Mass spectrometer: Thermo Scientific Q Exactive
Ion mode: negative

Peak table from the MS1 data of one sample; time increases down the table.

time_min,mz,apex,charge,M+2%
8.44,83.050,3.7e4,-,-
8.45,138.860,5.8e4,-,-
8.45,156.912,4.6e4,-,-
8.46,123.858,1.2e5,-,-
8.46,203.023,8.4e4,-,-
8.46,228.799,4.9e4,-,-
8.46,189.052,4.5e4,-,-
8.46,118.994,3.9e4,-,-
8.47,247.843,1.1e5,-,-
8.47,125.855,9.3e4,-,-
8.47,159.869,6.6e4,-,-
8.48,143.991,1.5e5,-,-
8.48,217.108,4.5e4,-,-
8.49,217.836,1.7e5,-,-
8.49,245.845,1.2e5,-,-
8.50,110.985,8.8e4,-,-
8.50,249.840,4.5e4,-,-
8.51,122.033,1.8e5,1,-
8.56,151.026,4.2e4,-,-
8.56,219.007,3.0e4,-,-
8.57,141.071,3.1e5,-,-
8.57,299.006,7.9e4,-,-
8.59,123.946,1.2e5,-,-
8.59,125.945,9.2e4,-,-
8.60,346.056,2.7e5,1,-
8.60,83.049,5.1e4,-,-
8.60,766.108,4.1e4,-,-
8.60,393.541,3.8e4,-,-
8.61,123.858,1.1e5,-,-
8.61,219.562,6.1e4,-,-
8.61,156.998,4.9e4,-,-
8.62,302.533,8.0e4,-,-
8.62,607.078,5.3e4,-,-
8.63,115.004,1.7e5,-,-
8.64,628.056,4.5e4,-,-
8.65,606.074,3.1e5,-,-
8.66,179.038,2.2e5,-,-
8.66,171.006,1.7e5,-,-
8.66,105.955,1.7e5,-,-
8.66,271.998,5.2e4,-,-
8.66,156.998,4.6e4,-,-
8.66,240.876,2.9e4,-,-
8.67,174.016,3.1e4,-,-
8.69,92.025,4.9e4,-,-
8.70,154.062,1.9e5,1,-
8.71,141.071,2.9e5,-,-
8.71,333.059,2.5e5,1,-
8.71,217.072,4.6e4,-,-
8.71,202.029,3.8e4,-,-
8.72,140.964,3.2e5,-,-
8.72,540.053,1.4e5,1,-
8.72,125.855,8.2e4,-,-
8.73,83.001,4.4e4,-,-
8.73,684.084,3.9e4,-,-
8.74,140.965,6.5e4,-,-
8.74,744.105,5.1e4,-,-
8.75,203.056,5.9e4,-,-
8.77,123.947,1.0e5,-,-
8.78,140.963,1.9e5,-,-
8.78,220.996,6.0e4,-,-
8.79,236.879,1.2e5,-,-
8.79,238.877,1.1e5,-,-
8.80,270.003,1.3e5,-,-
8.80,202.026,7.8e4,-,-
8.80,119.077,3.4e4,-,-
8.80,337.001,3.4e4,-,-
8.81,256.996,5.0e4,-,-
8.81,283.029,3.3e4,-,-
8.81,141.036,3.0e4,-,-
8.82,118.994,3.6e4,-,-
8.84,182.922,9.5e4,-,-
8.84,179.919,6.5e4,-,-
8.84,161.936,5.6e4,-,-
8.85,105.955,2.1e5,-,-
8.85,159.939,1.9e5,-,-
8.86,141.071,3.3e5,-,-
8.86,180.924,2.3e5,-,-
8.86,141.921,3.5e4,-,-
8.87,613.140,6.2e4,-,-
8.87,263.012,5.1e4,-,-
8.87,142.925,3.7e4,-,-
8.87,118.927,3.0e4,-,-
8.88,323.029,5.1e4,-,-
8.88,184.919,4.1e4,-,-
8.89,97.931,3.8e4,-,-
8.89,156.945,3.7e4,-,-
8.90,118.993,3.8e4,-,-
8.90,121.039,3.4e4,-,-
8.91,100.926,8.4e4,-,-
8.91,187.905,7.9e4,-,-
8.92,174.992,2.8e5,-,-
8.92,111.009,9.4e4,-,-
8.92,156.999,5.3e4,-,-
8.93,144.916,6.9e4,-,-
8.94,587.029,5.1e4,-,-
8.94,571.068,3.4e4,-,-
8.95,204.971,1.2e5,-,-
8.96,119.077,4.1e4,-,-
8.97,132.982,6.2e4,-,-
8.99,165.019,2.0e5,1,-
8.99,118.993,3.5e4,-,-
9.01,123.946,5.0e4,-,-
9.01,125.945,3.7e4,-,-
9.02,140.964,2.0e5,-,-
9.02,123.858,4.5e4,-,-
9.02,125.855,3.4e4,-,-
9.04,205.072,1.3e5,-,-
9.04,175.061,1.2e5,-,-
9.06,161.046,2.5e5,1,-
9.08,141.070,2.1e5,-,-
9.08,189.040,6.8e4,-,-
9.09,115.004,2.0e5,-,-
9.09,98.972,1.9e5,-,-
9.09,297.107,6.1e4,-,-
9.10,131.035,2.5e5,1,-
9.10,191.056,7.5e4,-,-
9.10,304.061,5.6e4,-,-
9.10,198.954,5.2e4,-,-
9.11,96.976,1.4e5,-,-
9.12,123.027,1.5e5,-,-
9.12,177.040,6.8e4,-,-
9.15,141.071,2.0e5,-,-
9.16,175.025,8.1e4,-,-
9.20,162.893,6.2e4,-,-
9.21,179.038,2.5e5,-,-
9.21,141.070,2.2e5,-,-
9.21,159.894,4.4e4,-,-
9.21,160.893,4.4e4,-,-
9.22,166.975,2.0e5,-,-
9.22,448.004,5.2e4,-,-
9.22,161.894,2.9e4,-,-
9.24,259.022,5.5e4,-,-
9.29,505.979,2.0e5,1,-
9.29,252.988,6.1e4,2,-
9.29,156.895,3.5e4,-,-
9.30,527.960,3.3e4,-,-
9.33,179.038,2.5e5,1,-
9.34,338.067,3.3e4,-,-
9.34,76.970,3.1e4,-,-
9.35,236.953,4.1e4,-,-
9.36,140.963,2.1e5,-,-
9.36,114.934,1.4e5,-,-
9.36,238.913,3.2e4,-,-
9.37,117.929,3.2e5,1,-
9.37,156.945,8.2e4,-,-
9.38,136.892,1.5e5,-,-
9.38,118.927,8.2e4,-,-
9.38,142.925,6.4e4,-,-
9.38,174.934,5.4e4,-,-
9.38,135.895,5.0e4,-,-
9.38,162.931,4.1e4,-,-
9.38,83.049,4.1e4,-,-
9.38,97.931,3.7e4,-,-
9.38,119.077,3.0e4,-,-
9.39,161.936,1.3e5,1,-
9.39,410.563,8.8e4,2,-
9.39,115.921,8.8e4,-,-
9.39,100.926,7.3e4,-,-
9.39,432.558,3.4e4,-,-
9.40,195.906,4.1e4,-,-
9.40,162.934,3.0e4,-,-
9.41,282.958,3.7e4,-,-
9.43,161.914,8.6e4,-,-
9.43,260.976,7.3e4,-,-
9.43,171.911,7.0e4,-,-
9.43,121.032,5.9e4,-,-
9.43,181.947,3.5e4,-,-
9.43,136.863,3.0e4,-,-
9.44,194.906,2.8e5,-,-
9.44,148.906,1.1e5,-,-
9.44,260.892,3.1e4,-,-
9.45,298.931,7.1e4,-,-
9.45,216.854,4.8e4,-,-
9.46,205.035,4.7e4,-,-
9.46,456.846,2.9e4,-,-
9.47,294.993,1.4e5,-,-
9.47,217.016,1.2e5,-,-
9.47,173.009,7.7e4,-,-
9.47,337.040,5.9e4,-,-
9.48,425.081,6.7e4,-,-
9.48,434.864,6.2e4,-,-
9.48,161.009,4.3e4,-,-
9.48,174.988,4.2e4,-,-
9.49,280.910,2.9e4,-,-
9.50,156.999,7.0e4,-,-
9.50,284.911,3.3e4,-,-
9.51,174.988,5.8e4,-,-
9.51,296.820,5.3e4,-,-
9.51,266.900,5.2e4,-,-
9.51,532.841,5.2e4,-,-
9.51,630.818,4.0e4,-,-
9.51,152.986,3.0e4,-,-
9.52,78.981,2.4e5,-,-
9.52,78.936,1.7e5,-,-
9.52,194.858,3.7e4,-,-
9.52,118.927,3.3e4,-,-
9.52,362.051,3.2e4,-,-
9.53,197.895,2.8e5,1,-
9.53,184.986,2.6e5,-,-
9.53,194.900,1.3e5,-,-
9.53,184.001,6.8e4,-,-
9.53,195.033,5.9e4,-,-
9.53,119.077,3.5e4,-,-
9.54,412.882,2.6e5,-,-
9.54,178.884,1.4e5,-,-
9.54,510.859,9.0e4,-,-
9.54,198.893,7.4e4,-,-
9.54,136.863,5.0e4,-,-
9.54,292.915,4.6e4,-,-
9.54,176.926,3.5e4,-,-
9.54,496.863,3.3e4,-,-
9.54,194.927,3.0e4,-,-
9.55,140.964,2.0e5,-,-
9.55,138.980,1.1e5,-,-
9.55,186.965,5.9e4,-,-
9.55,289.115,5.2e4,-,-
9.55,118.994,5.1e4,-,-
9.55,294.927,4.0e4,-,-
9.55,282.963,3.2e4,-,-
9.56,159.965,3.0e5,-,-
9.56,80.963,1.9e5,-,-
9.56,219.012,4.8e4,-,-
9.56,388.053,4.0e4,-,-
9.56,176.860,3.5e4,-,-
9.56,644.907,3.5e4,-,-
9.57,78.937,2.7e5,-,-
9.57,296.982,1.4e5,-,-
9.57,178.940,4.7e4,-,-
9.59,97.974,1.0e5,-,-
9.59,334.880,5.3e4,-,-
9.59,608.836,4.9e4,-,-
9.59,202.932,3.8e4,-,-
9.59,116.983,3.4e4,-,-
9.59,175.946,3.2e4,-,-
9.59,132.946,3.1e4,-,-
9.60,158.925,3.0e5,-,-
9.60,141.071,1.7e5,-,-
9.60,140.977,1.3e5,-,-
9.60,232.902,3.3e4,-,-
9.61,83.049,3.9e4,-,-
9.61,586.854,3.7e4,-,-
9.61,139.980,3.5e4,-,-
9.62,148.906,8.1e4,-,-
9.62,119.077,3.6e4,-,-
9.63,292.915,5.6e4,-,-
9.64,488.877,9.6e4,-,-
9.64,198.983,4.6e4,-,-
9.64,295.986,4.3e4,-,-
9.64,72.009,3.1e4,-,-
9.65,744.083,2.6e5,1,-
9.65,198.918,1.9e5,-,-
9.65,387.551,1.8e5,-,-
9.65,98.956,1.0e5,-,-
9.65,398.886,5.1e4,-,-
9.65,420.527,4.9e4,-,-
9.65,604.069,3.6e4,-,-
9.66,175.025,8.5e4,-,-
9.67,113.025,1.4e5,-,-
9.67,115.004,9.8e4,-,-
9.67,289.512,8.8e4,2,-
9.67,105.955,7.8e4,-,-
9.67,323.029,4.2e4,-,-
9.68,156.998,6.6e4,-,-
9.68,601.009,4.0e4,-,-
9.69,194.860,6.0e4,-,-
9.70,148.906,7.3e4,-,-
9.71,262.032,3.1e4,-,-
9.72,259.022,9.5e4,-,-
9.72,156.999,7.2e4,-,-
9.73,78.981,2.4e5,-,-
9.73,311.169,1.4e5,-,-
9.73,265.042,8.3e4,-,-
9.73,195.034,4.7e4,-,-
9.73,138.971,4.0e4,-,-
9.74,141.071,1.7e5,-,-
9.74,236.903,3.4e4,-,-
9.77,140.964,1.8e5,-,-
9.78,603.965,1.5e5,1,-
9.79,254.913,1.2e5,-,-
9.79,527.970,1.1e5,-,-
9.79,254.959,8.8e4,-,-
9.79,701.942,3.7e4,-,-
9.80,252.491,2.1e5,-,-
9.80,293.486,6.4e4,-,-
9.81,105.955,6.4e4,-,-
9.81,587.979,3.7e4,-,-
9.82,140.964,1.8e5,-,-
9.82,263.475,6.9e4,-,-
9.83,312.464,3.7e4,-,-
9.84,141.070,1.7e5,-,-
9.85,78.981,1.8e5,-,-
9.85,273.002,9.8e4,-,-
9.85,625.947,4.9e4,-,-
9.85,402.011,4.8e4,-,-
9.85,83.049,4.3e4,-,-
9.85,135.051,3.0e4,-,-
9.85,312.172,2.9e4,-,-
9.88,141.071,1.9e5,-,-
9.89,337.040,3.5e4,-,-
9.91,140.963,1.9e5,-,-
9.91,78.936,1.4e5,-,-
9.92,106.041,1.6e5,-,-
9.93,83.050,3.1e4,-,-
9.94,136.863,3.4e4,-,-
9.98,141.070,1.9e5,-,-
9.98,83.049,4.3e4,-,-
10.00,78.937,1.0e5,-,-
10.00,105.955,5.9e4,-,-
10.02,140.963,2.0e5,-,-
10.02,336.887,9.5e4,-,-
10.02,136.863,3.5e4,-,-
10.03,164.021,5.0e4,-,-
10.03,456.846,3.0e4,-,-
10.05,136.863,3.6e4,-,-
10.06,294.993,6.4e4,-,-
10.09,105.955,5.6e4,-,-
10.09,165.041,3.1e4,-,-
10.10,96.961,3.2e5,-,-
10.12,475.989,4.4e4,-,-
10.12,119.077,2.9e4,-,-
10.13,191.104,3.3e4,-,-
10.16,122.033,1.8e5,-,-
10.16,380.544,8.4e4,2,-
10.16,442.017,3.5e4,-,-
10.16,191.105,3.0e4,-,-
10.18,399.995,4.0e4,-,-
10.18,190.935,3.4e4,-,-
10.19,96.961,2.8e5,-,-
10.20,378.013,6.6e4,-,-
10.20,259.022,3.9e4,-,-
10.20,221.067,3.8e4,-,-
10.21,97.000,3.1e5,-,-
10.21,243.083,2.8e5,1,-
10.21,402.995,8.0e4,-,-
10.21,242.202,3.3e4,-,-
10.23,482.961,2.6e5,-,-
10.23,194.906,9.2e4,-,-
10.23,118.994,3.4e4,-,-
10.23,497.971,3.3e4,-,-
10.24,83.001,4.3e4,-,-
10.24,240.977,3.0e4,-,-
10.25,141.071,2.1e5,-,-
10.25,78.982,9.1e4,-,-
10.26,83.049,4.4e4,-,-
10.26,119.076,3.8e4,-,-
10.27,96.960,2.5e5,-,-
10.28,96.939,2.8e5,-,-
10.28,324.083,4.6e4,-,-
10.29,122.033,1.7e5,-,-
10.29,362.039,4.2e4,-,-
10.29,241.959,3.5e4,-,-
10.30,122.985,1.1e5,-,-
10.30,156.999,7.6e4,-,-
10.31,96.960,2.5e5,-,-
10.32,96.939,2.6e5,-,-
10.32,140.964,2.0e5,-,-
10.32,83.001,4.7e4,-,-
10.32,120.987,2.9e4,-,-
10.33,132.086,3.6e4,-,-
10.35,122.033,1.6e5,-,-
10.37,97.000,2.4e5,-,-
10.37,140.962,7.1e4,-,-
10.40,115.004,6.2e4,-,-
10.41,97.000,2.1e5,-,-
10.42,78.937,4.9e4,-,-
10.46,96.939,2.1e5,-,-
10.46,140.964,2.0e5,-,-
10.49,122.033,1.6e5,-,-
10.50,97.000,2.1e5,-,-
10.51,141.070,2.0e5,-,-
10.51,119.076,3.4e4,-,-
10.54,134.866,9.7e4,-,-
10.54,305.571,6.4e4,-,-
10.55,136.863,6.4e4,-,-
10.57,667.064,2.5e5,1,47
10.57,132.868,2.3e5,-,-
10.57,333.029,2.1e5,2,-
10.57,122.033,1.7e5,-,-
10.57,134.865,1.3e5,-,-
10.57,334.026,1.1e5,2,-
10.57,180.924,6.5e4,-,-
10.57,633.126,4.5e4,-,-
10.57,165.038,4.4e4,-,-
10.57,306.067,3.3e4,-,-
10.58,148.906,9.0e4,-,-
10.59,118.994,3.2e4,-,-
10.61,105.955,8.0e4,-,-
10.62,97.000,1.6e5,-,-
10.63,96.939,1.7e5,-,-
10.63,742.068,1.5e5,1,-
10.64,141.071,2.0e5,-,-
10.68,97.000,1.1e5,-,-
10.70,83.001,4.5e4,-,-
10.71,148.906,7.2e4,-,-
10.73,105.017,1.6e5,-,-
10.74,105.955,5.9e4,-,-
10.74,481.977,4.4e4,-,-
10.75,96.960,1.7e5,-,-
10.77,141.071,2.0e5,-,-
10.77,83.049,4.5e4,-,-
